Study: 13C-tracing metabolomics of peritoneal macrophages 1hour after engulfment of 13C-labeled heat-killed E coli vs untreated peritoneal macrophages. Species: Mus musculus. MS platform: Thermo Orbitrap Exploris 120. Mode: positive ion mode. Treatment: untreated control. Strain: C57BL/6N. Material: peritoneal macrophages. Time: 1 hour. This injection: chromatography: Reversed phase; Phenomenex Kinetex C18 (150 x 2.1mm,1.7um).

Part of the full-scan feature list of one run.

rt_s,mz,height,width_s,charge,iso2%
35,778.838,1.8e6,1,1,-
35,668.870,1.7e6,1,1,-
35,736.858,1.6e6,1,1,-
35,642.863,1.5e6,1,1,-
35,846.825,1.4e6,1,1,-
36,226.951,6.6e7,2,1,1
36,242.925,1.8e7,1,1,7
36,158.964,1.6e7,1,1,1
36,430.914,1.5e7,1,1,2
36,362.926,1.5e7,1,1,2
36,498.901,1.1e7,1,1,3
36,566.889,9.4e6,1,1,3
36,446.888,6.6e6,1,1,6
36,378.900,6.2e6,1,1,7
36,514.875,4.5e6,1,1,6
36,718.838,4.3e6,1,1,6
36,650.850,4.1e6,1,-,-
36,582.863,3.6e6,1,1,8
36,786.825,3.5e6,1,-,-
36,310.913,3.3e6,1,1,9
36,854.813,2.9e6,1,1,-
36,174.938,2.2e6,1,-,-
36,710.851,2.1e6,1,1,-
36,258.899,1.9e6,1,-,-
36,106.951,1.7e6,1,-,-
36,922.800,1.7e6,1,1,8
36,812.832,1.6e6,1,1,-
36,752.831,1.6e6,1,1,-
36,820.819,1.4e6,1,1,-
36,90.977,2.5e7,1,1,-
36,216.923,5.2e6,1,-,-
36,261.088,3.7e6,1,1,-
36,283.070,2.0e6,1,1,-
36,206.055,1.4e6,1,-,-
36,104.107,1.0e7,1,1,-
36,239.106,5.2e6,1,1,4
36,80.948,4.8e6,1,-,-
36,164.930,4.7e6,2,-,-
36,180.904,1.6e6,2,-,-
36,96.922,1.5e6,1,-,-
